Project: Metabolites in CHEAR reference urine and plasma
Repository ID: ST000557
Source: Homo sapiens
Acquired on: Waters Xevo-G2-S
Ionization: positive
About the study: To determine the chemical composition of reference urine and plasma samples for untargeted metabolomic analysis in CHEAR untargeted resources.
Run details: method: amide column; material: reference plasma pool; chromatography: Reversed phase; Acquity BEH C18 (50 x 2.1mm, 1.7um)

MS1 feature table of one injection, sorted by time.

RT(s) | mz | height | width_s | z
377 | 137.994 | 9.5e2 | 9 | -
377 | 465.984 | 9.0e2 | 16 | -
377 | 363.036 | 7.5e2 | 14 | -
377 | 444.990 | 5.9e2 | 19 | -
377 | 175.010 | 5.6e2 | 6 | -
377 | 465.251 | 5.0e2 | 11 | -
377 | 156.083 | 4.9e2 | 7 | -
377 | 381.986 | 4.3e2 | 9 | -
378 | 646.991 | 8.6e2 | 23 | -
378 | 713.089 | 5.6e2 | 30 | -
378 | 297.055 | 5.0e2 | 8 | -
378 | 476.310 | 4.6e2 | 17 | -
378 | 1134.018 | 4.5e2 | 6 | -
378 | 97.075 | 3.0e2 | 21 | -
378 | 655.019 | 2.8e2 | 16 | -
378 | 679.486 | 2.6e2 | 10 | -
378 | 636.891 | 2.4e2 | 7 | -
378 | 305.161 | 2.2e2 | 7 | -
379 | 383.967 | 1.3e3 | 5 | -
379 | 358.965 | 1.0e3 | 12 | -
379 | 406.055 | 8.5e2 | 17 | -
379 | 156.074 | 8.5e2 | 7 | -
379 | 344.230 | 8.1e2 | 17 | -
379 | 425.299 | 4.9e2 | 5 | -
379 | 655.031 | 4.6e2 | 19 | -
379 | 790.999 | 4.6e2 | 7 | -
379 | 1171.967 | 3.4e2 | 13 | -
379 | 503.922 | 3.2e2 | 18 | -
379 | 138.992 | 3.2e2 | 9 | -
379 | 261.127 | 3.1e2 | 10 | -
379 | 407.045 | 2.7e2 | 9 | -
380 | 279.093 | 1.6e3 | 32 | -
380 | 360.975 | 1.3e3 | 25 | -
380 | 694.028 | 6.3e2 | 23 | -
380 | 315.079 | 5.4e2 | 7 | -
380 | 359.008 | 5.3e2 | 10 | -
380 | 668.999 | 5.0e2 | 21 | -
380 | 708.019 | 4.4e2 | 7 | -
380 | 353.106 | 4.1e2 | 11 | -
380 | 224.137 | 3.5e2 | 11 | -
381 | 317.054 | 1.0e3 | 9 | -
381 | 713.001 | 1.0e3 | 8 | -
381 | 347.032 | 7.8e2 | 10 | -
381 | 810.966 | 7.7e2 | 11 | -
381 | 538.928 | 6.2e2 | 33 | -
381 | 299.045 | 5.7e2 | 8 | -
381 | 383.990 | 3.0e2 | 8 | -
381 | 790.981 | 2.9e2 | 6 | -
381 | 1134.974 | 2.6e2 | 9 | -
382 | 294.101 | 8.9e2 | 20 | -
382 | 324.001 | 7.7e2 | 13 | -
382 | 694.017 | 7.4e2 | 11 | -
382 | 239.149 | 7.0e2 | 24 | -
382 | 381.982 | 5.6e2 | 20 | -
382 | 146.974 | 4.4e2 | 9 | -
382 | 590.426 | 4.4e2 | 6 | -
382 | 415.013 | 4.2e2 | 11 | -
382 | 492.119 | 3.3e2 | 7 | -
382 | 478.101 | 2.8e2 | 6 | -
382 | 1036.035 | 2.2e2 | 9 | -
384 | 118.086 | 1.4e3 | 55 | -
384 | 349.006 | 1.4e3 | 7 | -
384 | 556.277 | 5.1e2 | 15 | -
384 | 357.007 | 4.6e2 | 13 | -
384 | 1155.920 | 4.6e2 | 4 | -
384 | 786.999 | 4.4e2 | 16 | -
384 | 487.962 | 4.2e2 | 25 | -
384 | 734.988 | 3.5e2 | 9 | -
384 | 494.936 | 3.1e2 | 10 | -
384 | 908.893 | 2.6e2 | 9 | -
385 | 383.961 | 1.6e3 | 18 | -
385 | 114.066 | 1.5e3 | 60 | -
385 | 360.984 | 1.2e3 | 24 | -
385 | 224.125 | 8.0e2 | 13 | -
385 | 144.988 | 7.2e2 | 11 | -
385 | 141.954 | 6.1e2 | 8 | -
385 | 1133.999 | 6.0e2 | 38 | 1
385 | 239.141 | 6.0e2 | 10 | -
385 | 405.954 | 4.7e2 | 14 | -
385 | 432.263 | 4.1e2 | 5 | -
385 | 175.021 | 3.4e2 | 9 | -
385 | 826.942 | 3.2e2 | 12 | -
385 | 105.955 | 2.7e2 | 8 | -
385 | 946.883 | 2.6e2 | 7 | -
385 | 701.005 | 2.5e2 | 5 | -
385 | 1153.979 | 2.3e2 | 4 | -
386 | 367.975 | 1.1e3 | 14 | -
386 | 234.948 | 8.7e2 | 7 | -
386 | 110.016 | 6.8e2 | 7 | -
386 | 344.214 | 6.5e2 | 10 | -
386 | 140.010 | 5.3e2 | 43 | -
386 | 291.891 | 4.9e2 | 9 | -
386 | 274.054 | 4.0e2 | 19 | -
386 | 750.964 | 3.6e2 | 6 | -
386 | 708.053 | 3.3e2 | 5 | -
386 | 1132.001 | 3.2e2 | 10 | -
387 | 383.978 | 8.0e2 | 10 | -
387 | 810.973 | 5.4e2 | 9 | -
387 | 409.183 | 5.3e2 | 18 | -
387 | 175.118 | 5.0e2 | 7 | -
387 | 131.163 | 4.9e2 | 30 | -
387 | 194.117 | 4.2e2 | 19 | -
387 | 405.939 | 4.1e2 | 17 | -
387 | 689.010 | 4.0e2 | 20 | -
387 | 416.037 | 3.5e2 | 10 | -
387 | 253.958 | 3.4e2 | 10 | -
387 | 792.013 | 2.7e2 | 5 | -
388 | 690.983 | 8.6e2 | 30 | -
388 | 349.000 | 7.2e2 | 10 | -
388 | 146.984 | 5.7e2 | 9 | -
388 | 487.951 | 5.1e2 | 13 | -
388 | 261.132 | 5.0e2 | 13 | -
388 | 678.488 | 4.8e2 | 10 | -
388 | 324.014 | 4.4e2 | 12 | -
388 | 342.015 | 3.9e2 | 6 | -
388 | 805.977 | 3.6e2 | 19 | -
388 | 363.024 | 3.4e2 | 10 | -
388 | 195.121 | 3.3e2 | 11 | -
388 | 590.437 | 3.3e2 | 8 | -
388 | 541.952 | 3.1e2 | 8 | -
389 | 647.018 | 1.1e3 | 14 | 1
389 | 388.264 | 5.5e2 | 7 | -
389 | 303.038 | 3.7e2 | 20 | -
389 | 471.101 | 3.5e2 | 12 | -
389 | 790.031 | 3.4e2 | 13 | -
389 | 1156.989 | 3.2e2 | 10 | -
389 | 695.022 | 2.3e2 | 13 | -
390 | 258.029 | 1.1e3 | 13 | -
390 | 634.457 | 7.5e2 | 14 | -
390 | 465.940 | 5.8e2 | 5 | -
390 | 359.000 | 5.6e2 | 6 | -
390 | 805.990 | 4.8e2 | 8 | -
390 | 502.377 | 4.4e2 | 16 | -
390 | 713.028 | 4.4e2 | 7 | -
390 | 657.032 | 4.1e2 | 18 | -
390 | 498.397 | 4.1e2 | 8 | -
390 | 791.994 | 4.1e2 | 8 | -
390 | 416.045 | 3.6e2 | 16 | -
391 | 252.075 | 1.2e3 | 9 | -
391 | 465.980 | 8.1e2 | 8 | -
391 | 712.981 | 5.8e2 | 12 | -
391 | 789.947 | 4.8e2 | 12 | -
391 | 279.112 | 4.3e2 | 9 | -
391 | 461.020 | 4.1e2 | 28 | -
391 | 125.071 | 2.7e2 | 9 | -
391 | 342.010 | 2.6e2 | 8 | -
392 | 789.996 | 9.2e2 | 20 | -
392 | 363.036 | 7.8e2 | 8 | -
392 | 138.056 | 6.0e2 | 7 | -
392 | 498.377 | 4.6e2 | 14 | -
392 | 487.938 | 3.1e2 | 19 | -
393 | 172.114 | 1.3e3 | 36 | -
393 | 389.971 | 6.1e2 | 20 | -
393 | 118.090 | 6.0e2 | 8 | -
393 | 787.012 | 5.7e2 | 17 | -
393 | 297.058 | 5.6e2 | 22 | -
393 | 388.259 | 5.5e2 | 8 | -
393 | 239.153 | 5.5e2 | 11 | -
393 | 690.970 | 5.4e2 | 8 | -
393 | 692.023 | 5.4e2 | 20 | -
393 | 133.063 | 4.4e2 | 10 | -
393 | 538.914 | 4.2e2 | 12 | -
393 | 201.990 | 4.0e2 | 18 | -
394 | 465.970 | 1.3e3 | 12 | -
394 | 324.001 | 9.3e2 | 9 | -
394 | 712.997 | 7.0e2 | 9 | -
394 | 175.014 | 6.9e2 | 9 | -
394 | 711.087 | 6.0e2 | 22 | -
394 | 461.003 | 5.2e2 | 9 | -
394 | 1133.987 | 5.0e2 | 11 | -
394 | 344.224 | 4.8e2 | 14 | -
394 | 481.945 | 4.7e2 | 13 | -
394 | 595.880 | 4.1e2 | 13 | -
394 | 494.928 | 3.1e2 | 11 | -
395 | 144.978 | 1.3e3 | 13 | -
395 | 353.120 | 1.0e3 | 13 | -
395 | 360.978 | 1.0e3 | 24 | -
395 | 291.907 | 7.1e2 | 24 | -
395 | 351.019 | 7.0e2 | 10 | -
395 | 590.427 | 6.9e2 | 17 | -
395 | 383.988 | 4.7e2 | 5 | -
395 | 634.443 | 4.5e2 | 27 | -
395 | 355.022 | 4.5e2 | 7 | -
395 | 810.987 | 4.3e2 | 9 | -
395 | 538.903 | 3.2e2 | 13 | -
395 | 357.018 | 3.0e2 | 11 | -
395 | 169.057 | 2.9e2 | 16 | -
396 | 415.045 | 1.3e3 | 21 | -
396 | 355.008 | 8.6e2 | 9 | -
396 | 417.029 | 6.8e2 | 8 | -
396 | 258.023 | 6.6e2 | 8 | -
396 | 103.956 | 6.1e2 | 17 | -
396 | 156.080 | 5.2e2 | 10 | -
396 | 110.072 | 2.9e2 | 7 | -
396 | 603.026 | 2.0e2 | 9 | -
397 | 368.011 | 7.3e2 | 9 | -
397 | 324.008 | 4.9e2 | 9 | -
397 | 234.965 | 4.7e2 | 4 | -
397 | 1012.954 | 3.6e2 | 9 | -
397 | 342.020 | 2.7e2 | 11 | -
398 | 303.023 | 4.8e2 | 14 | -
398 | 708.036 | 4.7e2 | 13 | -
398 | 234.939 | 4.5e2 | 6 | -
398 | 74.096 | 4.0e2 | 44 | -
398 | 1151.014 | 2.0e2 | 7 | -
399 | 870.391 | 6.0e2 | 5 | -
399 | 711.101 | 5.0e2 | 11 | -
399 | 563.937 | 4.9e2 | 36 | -
399 | 476.304 | 4.4e2 | 11 | -
399 | 138.053 | 4.2e2 | 21 | -
399 | 193.926 | 4.0e2 | 10 | -
399 | 218.981 | 3.3e2 | 9 | -
399 | 713.014 | 2.9e2 | 6 | -
399 | 262.146 | 2.8e2 | 5 | -
400 | 367.989 | 1.4e3 | 9 | -
400 | 348.014 | 5.9e2 | 6 | -
400 | 806.016 | 5.8e2 | 29 | -
400 | 360.958 | 4.7e2 | 7 | -
400 | 156.083 | 4.3e2 | 11 | -
400 | 242.284 | 4.2e2 | 13 | -
400 | 349.039 | 4.2e2 | 5 | -
400 | 577.141 | 3.3e2 | 8 | -
400 | 317.068 | 3.0e2 | 10 | -
400 | 604.965 | 2.6e2 | 11 | -
400 | 417.014 | 2.4e2 | 10 | -
400 | 359.975 | 2.2e2 | 10 | -
401 | 417.044 | 9.1e2 | 10 | -
401 | 259.951 | 8.8e2 | 5 | -
401 | 790.009 | 6.3e2 | 7 | -
401 | 435.692 | 5.5e2 | 4 | 2
401 | 243.012 | 4.0e2 | 9 | -
401 | 769.147 | 2.5e2 | 5 | -
402 | 317.058 | 7.5e2 | 16 | -
402 | 283.174 | 5.3e2 | 11 | -
402 | 158.004 | 5.3e2 | 26 | -
402 | 175.009 | 5.2e2 | 16 | -
402 | 870.369 | 4.4e2 | 7 | -
402 | 239.935 | 3.5e2 | 6 | -
402 | 460.984 | 2.6e2 | 8 | -
403 | 367.983 | 1.3e3 | 10 | -
403 | 383.964 | 8.8e2 | 10 | -
403 | 723.349 | 5.2e2 | 8 | -
403 | 130.010 | 3.2e2 | 10 | -
403 | 237.042 | 3.1e2 | 7 | -
403 | 300.016 | 2.6e2 | 6 | -
404 | 383.973 | 1.1e3 | 11 | -
404 | 344.010 | 8.9e2 | 6 | -
404 | 258.030 | 7.9e2 | 12 | -
404 | 722.511 | 2.4e2 | 12 | -
405 | 349.006 | 9.8e2 | 15 | -
405 | 506.976 | 5.0e2 | 11 | -
405 | 388.253 | 4.7e2 | 6 | -
405 | 234.934 | 4.2e2 | 13 | -
405 | 1126.883 | 3.3e2 | 6 | -
405 | 362.967 | 2.6e2 | 9 | -
406 | 114.070 | 1.0e3 | 14 | -
406 | 279.097 | 1.0e3 | 8 | -
406 | 172.116 | 1.0e3 | 13 | -
406 | 175.016 | 4.7e2 | 10 | -
406 | 711.117 | 3.7e2 | 10 | -
406 | 810.973 | 3.6e2 | 8 | -
406 | 432.286 | 3.5e2 | 13 | -
406 | 224.136 | 3.2e2 | 10 | -
407 | 170.044 | 7.9e2 | 13 | -
407 | 156.076 | 6.5e2 | 8 | -
407 | 806.001 | 5.0e2 | 10 | -
407 | 125.987 | 4.5e2 | 19 | -
407 | 289.161 | 4.1e2 | 9 | -
407 | 713.004 | 3.5e2 | 5 | -
407 | 657.991 | 2.5e2 | 8 | -
408 | 455.030 | 4.5e2 | 6 | -
408 | 946.025 | 4.0e2 | 10 | -
408 | 359.009 | 3.9e2 | 8 | -
408 | 683.879 | 3.5e2 | 10 | -
408 | 290.025 | 3.5e2 | 5 | -
408 | 520.334 | 3.2e2 | 16 | -
408 | 810.990 | 3.0e2 | 12 | -
408 | 253.965 | 2.7e2 | 4 | -
409 | 259.954 | 1.2e3 | 11 | -
409 | 116.053 | 9.5e2 | 16 | -
409 | 417.031 | 6.7e2 | 5 | -
409 | 465.942 | 5.0e2 | 7 | -
409 | 103.955 | 4.9e2 | 19 | -
409 | 563.944 | 4.8e2 | 18 | -
409 | 323.999 | 4.7e2 | 9 | -
409 | 692.013 | 4.4e2 | 4 | -
409 | 432.274 | 4.3e2 | 20 | -
409 | 224.126 | 3.3e2 | 12 | -
409 | 519.962 | 1.8e2 | 7 | -
410 | 494.932 | 3.8e2 | 21 | -
410 | 945.985 | 3.5e2 | 9 | -
410 | 333.916 | 2.7e2 | 10 | -
411 | 241.011 | 7.4e2 | 26 | -
411 | 404.905 | 4.6e2 | 6 | -
411 | 482.000 | 3.0e2 | 5 | -
411 | 851.976 | 2.4e2 | 9 | -
412 | 606.308 | 1.2e3 | 12 | -
412 | 683.869 | 5.2e2 | 11 | -
412 | 344.226 | 4.6e2 | 7 | -
412 | 590.418 | 3.6e2 | 7 | -
412 | 506.996 | 3.5e2 | 9 | -
414 | 606.353 | 1.3e3 | 8 | 1
414 | 404.552 | 1.2e3 | 6 | 3
414 | 259.949 | 1.0e3 | 13 | -
414 | 778.837 | 3.8e2 | 8 | -
414 | 239.940 | 3.7e2 | 7 | -
414 | 481.977 | 3.7e2 | 9 | -
415 | 221.999 | 1.2e3 | 31 | -
415 | 606.369 | 6.5e2 | 10 | -
415 | 347.026 | 6.3e2 | 5 | -
415 | 684.885 | 3.5e2 | 8 | -
416 | 154.989 | 5.9e2 | 7 | -
416 | 506.968 | 5.5e2 | 8 | -
416 | 160.965 | 4.9e2 | 10 | -
416 | 169.990 | 3.8e2 | 9 | -
416 | 617.311 | 3.6e2 | 6 | 2
416 | 141.002 | 2.6e2 | 7 | -
417 | 122.519 | 5.5e2 | 6 | -
417 | 168.032 | 4.6e2 | 7 | -
417 | 404.869 | 3.3e2 | 10 | -
418 | 139.987 | 1.4e3 | 7 | -
418 | 530.788 | 8.1e2 | 9 | 2
418 | 174.953 | 7.8e2 | 12 | -
418 | 606.859 | 6.1e2 | 9 | -
418 | 110.519 | 4.7e2 | 9 | -
418 | 404.578 | 3.2e2 | 8 | -
419 | 234.942 | 8.7e2 | 9 | -
419 | 204.006 | 8.4e2 | 11 | -
419 | 606.803 | 7.2e2 | 10 | -
419 | 234.961 | 7.0e2 | 10 | -
419 | 274.945 | 6.9e2 | 6 | -
419 | 122.551 | 5.7e2 | 6 | -
419 | 417.039 | 5.7e2 | 27 | -
419 | 277.949 | 5.6e2 | 7 | -
419 | 360.957 | 4.0e2 | 16 | -
419 | 256.935 | 3.8e2 | 8 | -
419 | 138.988 | 3.3e2 | 5 | -
420 | 242.990 | 1.6e3 | 7 | -
420 | 111.008 | 1.2e3 | 7 | -
420 | 89.507 | 9.6e2 | 7 | -
420 | 144.978 | 9.1e2 | 19 | -
420 | 114.558 | 8.7e2 | 24 | -
420 | 302.019 | 7.6e2 | 5 | -
420 | 222.018 | 6.6e2 | 16 | -
420 | 154.509 | 6.6e2 | 17 | -
420 | 110.522 | 4.9e2 | 11 | -
420 | 525.988 | 4.7e2 | 5 | -
420 | 474.021 | 4.4e2 | 10 | -
421 | 111.021 | 1.1e3 | 9 | -
421 | 368.940 | 7.5e2 | 8 | -
421 | 161.977 | 6.1e2 | 10 | -
421 | 183.994 | 5.4e2 | 12 | -
421 | 141.985 | 4.9e2 | 6 | -
421 | 296.960 | 3.8e2 | 6 | -
421 | 530.814 | 3.6e2 | 6 | -
421 | 135.993 | 3.6e2 | 6 | -
421 | 295.965 | 3.3e2 | 8 | -
422 | 158.001 | 6.8e2 | 19 | -
422 | 82.018 | 4.9e2 | 5 | -
422 | 130.013 | 4.5e2 | 8 | -
423 | 203.995 | 1.0e3 | 8 | -
423 | 104.546 | 8.0e2 | 13 | -
423 | 162.004 | 5.3e2 | 6 | -
423 | 191.044 | 4.7e2 | 7 | -
423 | 538.918 | 3.5e2 | 6 | -
424 | 155.009 | 1.1e3 | 7 | -
424 | 154.515 | 1.0e3 | 18 | -
424 | 411.010 | 6.9e2 | 11 | -
424 | 316.973 | 6.4e2 | 8 | -
424 | 162.009 | 5.5e2 | 21 | -
424 | 367.027 | 2.4e2 | 10 | -
425 | 203.999 | 8.4e2 | 8 | -
425 | 360.985 | 6.1e2 | 9 | -
425 | 284.018 | 6.0e2 | 7 | -
425 | 294.962 | 5.6e2 | 13 | -
425 | 344.932 | 5.2e2 | 6 | -
425 | 143.008 | 3.5e2 | 7 | -
426 | 244.990 | 1.1e3 | 9 | -
426 | 384.962 | 9.9e2 | 14 | -
426 | 141.004 | 8.1e2 | 25 | -
426 | 436.919 | 7.3e2 | 7 | -
426 | 190.488 | 7.3e2 | 8 | -
426 | 386.970 | 7.0e2 | 10 | -
426 | 154.520 | 6.8e2 | 9 | -
426 | 400.940 | 6.0e2 | 10 | -
426 | 438.936 | 4.2e2 | 6 | -
426 | 74.530 | 3.2e2 | 11 | -
426 | 650.843 | 2.8e2 | 7 | -
427 | 337.965 | 1.5e3 | 7 | -
427 | 384.946 | 1.2e3 | 13 | -
427 | 386.953 | 1.1e3 | 8 | -
427 | 124.040 | 5.4e2 | 6 | -
427 | 358.955 | 5.4e2 | 9 | -
427 | 573.889 | 5.4e2 | 9 | -
427 | 74.032 | 4.6e2 | 14 | -
427 | 359.978 | 3.7e2 | 12 | -
428 | 222.012 | 9.9e2 | 14 | -
428 | 403.960 | 6.7e2 | 14 | -
428 | 111.003 | 5.4e2 | 7 | -
428 | 95.546 | 5.3e2 | 18 | -
